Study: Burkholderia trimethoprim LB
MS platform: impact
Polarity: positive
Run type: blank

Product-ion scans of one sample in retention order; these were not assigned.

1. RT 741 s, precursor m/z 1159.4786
mass = [1159.4767]
abundance = [100]

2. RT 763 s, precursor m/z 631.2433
mass = [69.0337,87.0443,155.0704,173.0810,229.0399,235.0731,244.0774,278.0917,281.0982,297.0649,315.0766,321.1087,333.0863,383.1019,401.1112,469.1369,487.1488,631.2432]
abundance = [12,8,11,5,4,6,7,12,4,12,14,8,7,10,15,7,5,100]

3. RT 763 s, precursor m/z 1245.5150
mass = [1245.5146]
abundance = [100]

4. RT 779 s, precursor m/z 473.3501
mass = [71.0852,85.1008,95.0848,112.0280,131.0014,217.1271,223.0489,267.1624,285.1746,285.2427,303.1850,322.2263,322.7278,323.2299,331.2328,359.2113,377.2225,473.3488]
abundance = [4,4,3,27,17,20,20,14,10,3,6,100,40,10,5,15,4,19]

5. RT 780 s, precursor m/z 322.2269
mass = [71.0852,95.0863,112.0282,112.9918,131.0013,149.0116,217.1270,267.1631,285.1737,285.2416,303.1841,322.2260]
abundance = [4,7,13,6,41,9,28,35,20,6,15,100]

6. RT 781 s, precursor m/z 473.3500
mass = [85.1009,95.0851,112.0278,121.0333,131.0012,217.1273,223.0484,226.1313,267.1632,285.1734,303.1850,322.2260,322.7280,323.2292,359.2109,360.2154,377.2222,473.3491]
abundance = [5,4,32,4,20,24,22,4,16,12,9,100,43,11,18,5,5,17]

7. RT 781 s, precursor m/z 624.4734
mass = [217.1272,223.0493,226.1324,285.2426,321.2390,322.2266,322.7280,323.2281,323.2544,325.2350,326.2379,331.2325,341.1989,359.2107,473.3486,473.8510,474.3523,622.0276]
abundance = [28,3,4,3,5,100,36,9,10,64,8,5,2,7,54,28,9,15]

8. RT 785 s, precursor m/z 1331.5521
mass = [155.0696,1331.5510]
abundance = [1,100]

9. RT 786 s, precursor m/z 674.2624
mass = [69.0333,87.0439,155.0698,173.0817,244.0788,278.0923,281.1004,297.0651,315.0754,321.1101,333.0875,383.1011,401.1123,469.1390,487.1489,674.2617]
abundance = [13,8,16,5,6,9,4,9,13,8,6,11,14,8,7,100]

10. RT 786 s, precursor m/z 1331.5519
mass = [1331.5518]
abundance = [100]

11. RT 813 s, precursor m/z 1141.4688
mass = [155.0699,281.1011,367.1370,453.1714,539.2103,625.2474,626.2506,711.2830,712.2859,797.3182,883.3593,969.3932,970.3936,1055.4266,1141.4668]
abundance = [1,1,2,3,4,5,1,4,1,2,3,2,1,2,100]

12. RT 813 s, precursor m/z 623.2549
mass = [337.0232,455.9865,477.9879,511.1301,540.0038,567.1905,623.2535]
abundance = [32,27,28,43,42,50,100]

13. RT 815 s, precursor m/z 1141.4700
mass = [155.0692,281.0991,367.1355,453.1732,539.2097,625.2463,626.2489,711.2827,712.2828,797.3210,883.3622,1141.4668]
abundance = [1,2,3,5,6,5,2,4,1,2,1,100]

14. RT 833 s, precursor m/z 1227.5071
mass = [625.2474,1227.5035]
abundance = [2,100]

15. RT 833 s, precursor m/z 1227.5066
mass = [155.0702,281.1008,367.1346,453.1721,539.2101,625.2471,711.2808,797.3173,883.3537,1227.5029]
abundance = [2,1,1,2,2,2,2,2,1,100]

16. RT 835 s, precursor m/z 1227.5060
mass = [155.0705,453.1758,539.2101,625.2470,711.2869,797.3200,883.3578,1227.5050]
abundance = [1,1,1,2,2,1,2,100]

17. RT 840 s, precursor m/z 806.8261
mass = [69.0332,155.0694,367.1366,453.1719,803.8188,804.3208,806.8262]
abundance = [5,12,5,6,25,21,100]

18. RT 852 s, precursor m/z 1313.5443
mass = [155.0696,539.2126,625.2459,797.3184,1313.5400]
abundance = [1,1,1,1,100]

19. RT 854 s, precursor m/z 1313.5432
mass = [155.0705,883.3551,1313.5417]
abundance = [1,1,100]

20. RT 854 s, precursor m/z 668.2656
mass = [69.0334,155.0695,195.0636,281.0994,297.0630,315.0748,367.1365,453.1729,539.2112,621.2706,625.2458,665.7560,666.2570,666.7571,668.2636]
abundance = [11,13,10,25,13,8,23,14,11,11,8,47,33,13,100]

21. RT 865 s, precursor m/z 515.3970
mass = [112.0280,121.0334,131.0018,223.0482,231.1423,240.2684,295.1961,313.2043,350.2570,350.7594,351.2619,387.2419,422.4718,515.3948]
abundance = [100,15,8,30,29,8,8,8,88,31,9,8,7,16]

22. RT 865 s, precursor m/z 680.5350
mass = [112.0275,223.0492,231.1424,232.1455,350.2581,350.7590,351.2601,352.2529,353.2660,354.2697,387.2434,515.3959,515.8981,516.3990,516.8986]
abundance = [18,7,91,4,100,44,9,3,72,12,5,75,46,18,4]

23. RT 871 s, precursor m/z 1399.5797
mass = [155.0700,241.1072,1399.5770]
abundance = [1,1,100]

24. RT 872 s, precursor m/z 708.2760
mass = [69.0333,155.0698,278.0919,281.0980,297.0645,315.0749,321.1092,364.1280,383.1004,401.1137,407.1465,469.1389,487.1473,555.1757,708.2737]
abundance = [20,20,10,10,12,14,11,7,11,17,6,8,10,7,100]

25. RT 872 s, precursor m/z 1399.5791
mass = [155.0693,1399.5771]
abundance = [1,100]

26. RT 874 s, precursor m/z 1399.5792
mass = [155.0700,1399.5773]
abundance = [2,100]

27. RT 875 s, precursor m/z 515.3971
mass = [83.0854,85.1009,95.0854,112.0279,131.0013,223.0488,231.1432,240.1485,295.1946,313.2048,331.2161,350.2575,350.7594,351.2601,387.2416,388.2460,405.2517,515.3953]
abundance = [3,5,5,24,13,23,38,5,20,14,7,100,42,12,17,4,4,39]

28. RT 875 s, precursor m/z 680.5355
mass = [231.1429,350.2575,350.7593,351.2607,352.2551,353.2659,354.2697,359.2625,387.2419,515.3957,515.8976,516.3986,516.9006]
abundance = [16,100,42,10,2,78,13,3,3,43,29,10,2]

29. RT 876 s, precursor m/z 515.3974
mass = [85.1008,95.0854,112.0279,131.0013,223.0493,231.1428,240.1481,295.1943,296.1974,313.2053,313.2730,331.2154,350.2577,350.7594,351.2603,387.2418,405.2527,515.3960]
abundance = [4,4,24,10,18,35,5,19,3,11,3,6,100,41,11,16,3,34]

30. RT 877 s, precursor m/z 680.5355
mass = [231.1427,350.2577,350.7594,351.2607,353.2661,354.2697,359.2641,387.2413,515.3961,515.8979,516.3994]
abundance = [15,100,42,11,83,13,2,4,40,26,9]
